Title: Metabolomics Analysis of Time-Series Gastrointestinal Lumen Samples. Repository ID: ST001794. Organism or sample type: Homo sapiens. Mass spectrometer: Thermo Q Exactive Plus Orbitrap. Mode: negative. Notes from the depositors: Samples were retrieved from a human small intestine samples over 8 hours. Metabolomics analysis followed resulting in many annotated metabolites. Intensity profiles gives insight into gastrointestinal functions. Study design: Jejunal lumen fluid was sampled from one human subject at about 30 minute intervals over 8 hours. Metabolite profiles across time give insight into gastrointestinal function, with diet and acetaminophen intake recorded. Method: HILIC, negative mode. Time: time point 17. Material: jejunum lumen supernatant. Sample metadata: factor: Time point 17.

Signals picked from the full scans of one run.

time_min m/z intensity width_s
1.09 307.193 9.4e4 2
1.09 345.108 8.4e4 2
1.09 148.075 2.2e5 1
1.09 244.964 2.0e5 4
1.09 420.078 1.2e5 2
1.09 397.001 9.6e4 2
1.09 79.956 9.6e4 4
1.09 423.074 9.0e4 2
1.09 254.993 8.0e4 4
1.09 188.005 7.8e4 4
1.09 267.113 7.4e4 3
1.10 144.922 5.4e5 3
1.10 122.034 2.2e5 1
1.10 85.003 1.1e5 53
1.10 159.066 7.5e4 2
1.11 148.075 6.1e5 2
1.11 211.096 5.2e5 2
1.11 201.065 3.2e5 2
1.11 293.178 2.7e5 2
1.11 116.024 2.5e5 4
1.11 134.893 2.3e5 7
1.11 239.091 2.0e5 2
1.11 134.034 2.0e5 3
1.11 224.164 1.1e5 2
1.12 365.089 5.2e5 2
1.12 215.996 2.1e5 2
1.12 279.162 1.5e5 2
1.12 136.075 1.4e5 2
1.12 392.108 1.3e5 2
1.12 349.095 1.2e5 2
1.12 288.087 1.1e5 2
1.12 148.050 1.1e5 3
1.12 202.073 9.3e4 2
1.12 150.054 8.9e4 3
1.12 295.154 7.8e4 2
1.12 112.984 5.3e5 3
1.12 109.039 3.2e5 2
1.12 136.050 1.3e5 3
1.12 197.059 8.0e4 2
1.13 222.936 5.7e5 2
1.13 271.027 5.1e5 2
1.13 95.023 2.3e5 1
1.13 138.018 1.9e5 3
1.13 309.173 9.1e4 2
1.13 244.975 7.8e4 3
1.14 109.039 3.6e5 2
1.14 122.034 2.7e5 3
1.14 315.097 1.5e5 2
1.15 138.939 6.5e5 2
1.15 106.039 4.4e5 3
1.15 287.835 4.4e5 2
1.15 158.899 3.6e5 2
1.15 155.905 1.8e5 2
1.15 293.048 1.3e5 3
1.15 379.118 1.0e5 1
1.15 182.873 8.8e4 3
1.15 201.875 7.6e4 2
1.16 465.302 3.1e5 2
1.16 144.044 1.9e5 2
1.16 229.859 1.6e5 2
1.16 244.908 1.4e5 3
1.16 121.028 1.4e5 21
1.16 200.880 1.0e5 2
1.16 231.860 9.4e4 2
1.16 92.024 2.7e5 4
1.16 115.933 1.1e5 3
1.17 95.023 1.9e5 2
1.17 134.893 1.7e5 3
1.17 155.872 2.9e5 3
1.17 92.926 2.0e5 1
1.17 157.870 1.6e5 2
1.17 121.911 9.3e4 2
1.18 293.175 4.7e5 2
1.18 190.964 1.3e5 2
1.18 171.101 1.2e5 3
1.18 329.151 1.0e5 2
1.18 416.337 7.7e4 2
1.19 112.984 4.3e5 3
1.19 203.996 3.6e5 2
1.19 203.000 2.7e5 2
1.19 317.032 1.7e5 2
1.20 144.922 4.9e5 4
1.20 338.069 8.1e4 2
1.20 96.958 1.4e5 6
1.20 119.945 9.4e4 4
1.20 283.108 9.0e4 2
1.21 211.096 3.7e5 2
1.21 107.023 3.1e5 2
1.21 321.042 1.1e5 2
1.21 329.105 4.8e5 2
1.21 213.014 2.1e5 2
1.21 270.170 2.0e5 2
1.21 153.867 8.2e4 8
1.22 132.866 3.7e5 4
1.22 247.027 3.4e5 2
1.22 375.240 2.7e5 2
1.22 192.980 1.5e5 2
1.22 402.259 7.6e4 2
1.23 108.020 1.2e5 2
1.23 227.996 7.7e4 2
1.23 112.984 4.7e5 3
1.23 92.926 2.5e5 6
1.23 94.923 1.8e5 7
1.23 167.033 1.8e5 2
1.23 119.945 8.8e4 5
1.23 144.922 5.4e5 3
1.23 209.084 1.9e5 2
1.23 267.159 1.8e5 2
1.23 230.996 1.3e5 2
1.23 315.135 1.1e5 2
1.24 256.154 1.1e5 2
1.24 120.055 1.1e5 1
1.24 196.024 8.4e4 1
1.25 106.039 1.7e5 1
1.25 162.054 8.2e4 1
1.25 197.806 7.4e4 8
1.25 140.984 9.6e4 6
1.26 89.023 3.0e5 4
1.26 134.893 1.3e5 1
1.26 99.043 2.5e5 1
1.26 261.006 2.2e5 2
1.26 136.861 1.1e5 8
1.26 140.984 9.7e4 5
1.26 124.998 9.3e4 2
1.26 221.080 7.6e4 1
1.27 366.100 2.1e5 2
1.27 84.007 4.2e5 1
1.27 134.863 2.7e5 8
1.28 99.043 4.1e5 1
1.28 203.000 1.9e5 2
1.28 116.919 1.2e5 8
1.28 246.991 1.1e5 2
1.28 61.987 5.9e5 9
1.28 169.832 4.6e5 8
1.28 167.835 3.8e5 7
1.28 171.830 2.3e5 8
1.28 160.934 1.7e5 9
1.28 68.013 1.3e5 8
1.28 98.937 9.4e4 3
1.28 258.007 8.3e4 3
1.29 144.922 5.6e5 3
1.29 116.927 3.5e5 15
1.29 253.016 3.3e5 2
1.29 339.198 2.2e5 5
1.29 341.206 1.1e5 2
1.29 185.080 1.0e5 3
1.30 301.074 3.0e5 2
1.30 191.045 2.7e5 2
1.30 187.132 7.8e4 2
1.30 306.990 7.8e4 2
1.31 231.032 3.6e5 2
1.31 122.023 2.3e5 1
1.32 230.011 4.3e5 2
1.32 238.931 1.5e5 3
1.32 285.858 1.4e5 2
1.32 194.891 9.7e4 3
1.32 312.869 9.5e4 2
1.32 298.853 7.4e4 2
1.33 337.738 5.3e5 2
1.33 472.843 3.8e5 2
1.33 438.647 3.7e5 2
1.33 313.837 2.5e5 3
1.33 227.829 2.5e5 2
1.33 645.813 2.1e5 2
1.33 448.648 1.8e5 2
1.33 436.647 1.8e5 2
1.33 253.808 1.7e5 2
1.33 440.643 1.5e5 2
1.33 341.920 1.3e5 2
1.33 563.551 1.0e5 2
1.33 471.616 9.7e4 2
1.33 173.117 9.2e4 2
1.33 252.001 5.1e5 3
1.33 395.743 9.3e4 2
1.34 270.206 4.5e5 2
1.34 243.159 2.5e5 2
1.34 245.803 1.3e5 3
1.34 443.641 1.2e5 3
1.35 144.922 5.9e5 5
1.35 254.980 4.8e5 2
1.35 94.028 1.2e5 2
1.35 218.995 8.6e4 1
1.35 170.974 7.6e4 1
1.36 89.023 3.6e5 8
1.36 132.866 3.5e5 1
1.36 224.802 3.3e5 3
1.36 226.800 2.4e5 2
1.36 204.980 1.6e5 2
1.36 274.038 1.1e5 2
1.36 115.919 7.1e5 2
1.36 68.994 6.3e5 1
1.36 226.017 3.2e5 2
1.36 116.927 2.5e5 3
1.36 159.101 1.4e5 2
1.37 171.065 1.6e5 2
1.37 68.013 1.4e5 2
1.37 206.995 9.9e4 2
1.38 299.918 2.6e5 2
1.38 256.191 1.9e5 2
1.38 229.143 1.7e5 2
